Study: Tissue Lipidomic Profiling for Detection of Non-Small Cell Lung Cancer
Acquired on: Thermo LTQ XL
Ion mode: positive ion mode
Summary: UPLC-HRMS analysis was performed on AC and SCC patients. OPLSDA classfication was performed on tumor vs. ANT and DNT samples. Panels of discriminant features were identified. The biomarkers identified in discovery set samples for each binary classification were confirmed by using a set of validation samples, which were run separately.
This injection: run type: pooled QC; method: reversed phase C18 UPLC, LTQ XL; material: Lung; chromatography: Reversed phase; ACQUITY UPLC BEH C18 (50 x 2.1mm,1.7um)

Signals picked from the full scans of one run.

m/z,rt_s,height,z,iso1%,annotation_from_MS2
141.113,204,3.8e4,-,-,
102.127,230,3.9e5,-,-,
776.577,239,1.5e4,-,-,
429.373,248,1.8e5,-,-,
812.542,248,1.4e5,-,-,
102.127,256,4.2e5,-,-,
174.160,256,8.9e4,-,-,
116.143,256,2.7e4,-,-,
457.435,256,1.6e4,1,25,
429.404,265,8.6e5,1,23,
608.463,265,4.6e4,-,-,
719.567,265,4.3e4,-,-,
436.341,265,4.1e4,-,-,
862.556,265,1.9e4,1,39,
368.424,265,1.9e4,1,21,
804.553,274,4.4e5,1,40,
702.504,274,1.7e4,1,40,
516.425,283,1.0e6,-,-,
778.537,283,1.5e5,1,32,
412.377,283,1.7e4,-,-,
675.544,292,3.6e6,1,42,
838.558,292,2.1e5,1,35,
386.353,292,2.9e4,-,-,
766.536,292,1.5e4,-,-,
728.521,300,2.1e5,1,33,
888.572,300,1.8e4,1,65,
704.522,308,1.7e6,1,38,
830.570,308,1.6e6,1,51,
754.538,308,1.2e6,1,42,
814.558,308,2.8e5,-,-,
675.675,308,1.0e5,1,38,
748.546,308,1.6e4,-,-,
788.542,317,3.6e5,1,37,
764.542,317,2.8e5,1,35,
774.563,317,1.5e5,-,-,
762.527,317,1.2e5,-,-,
856.582,317,1.0e5,1,47,
742.535,317,4.3e4,-,-,
767.685,317,1.9e4,1,50,
382.330,317,1.9e4,-,-,
806.569,325,2.2e7,1,50,
730.538,325,5.9e6,1,45,
790.559,325,1.6e6,1,42,
406.328,325,5.2e5,1,12,
338.341,325,5.0e5,1,15,
900.558,325,2.5e5,1,43,
369.351,325,2.3e5,1,21,
237.091,325,2.0e5,1,3,
422.302,325,1.2e5,1,18,
795.513,325,7.7e4,-,-,
778.534,325,6.6e4,-,-,
311.013,325,6.5e4,-,-,
198.150,325,5.2e4,-,-,
747.515,325,5.1e4,-,-,
678.561,325,5.0e4,-,-,
756.519,325,4.7e4,-,-,
259.966,325,4.0e4,-,-,
926.572,325,3.8e4,1,49,
727.573,325,3.7e4,-,-,
200.040,325,3.6e4,-,-,
355.368,325,3.4e4,-,-,
850.537,325,2.4e4,-,-,
573.898,325,2.3e4,-,-,
231.970,325,2.3e4,-,-,
752.519,325,2.0e4,-,-,
232.049,325,1.7e4,-,-,
205.074,325,1.6e4,-,-,
336.325,325,1.6e4,-,-,
780.554,331,1.2e7,1,48,
189.102,331,1.1e5,1,5,
716.520,331,2.5e4,1,62,
794.506,331,2.2e4,-,-,
689.560,338,6.1e6,1,43,
692.522,338,9.3e5,1,31,
840.572,338,1.4e5,1,49,
813.545,338,1.4e5,-,-,
838.557,338,9.6e4,-,-,
384.357,338,1.5e4,-,-,
754.594,338,1.5e4,-,-,
782.569,346,1.8e7,1,49,
876.560,346,2.5e6,1,48,
768.554,346,7.7e5,1,31,
785.576,346,2.3e5,-,-,
804.548,346,9.2e4,-,-,
808.509,346,5.0e4,1,53,
826.540,346,4.3e4,-,-,
902.576,353,3.0e6,1,52,
384.347,353,1.9e6,1,25,C23H46NO3+
718.538,353,6.9e5,1,33,
738.507,353,4.2e5,1,35,
794.568,353,2.5e5,-,-,
102.127,353,2.3e5,-,-,
765.525,353,1.8e5,-,-,
740.556,353,6.2e4,-,-,
834.524,353,3.6e4,-,-,
1194.819,362,2.5e6,-,-,
852.559,362,1.7e6,1,40,
788.543,362,1.4e6,-,-,
719.569,362,1.0e6,1,35,
814.558,362,5.6e5,1,41,
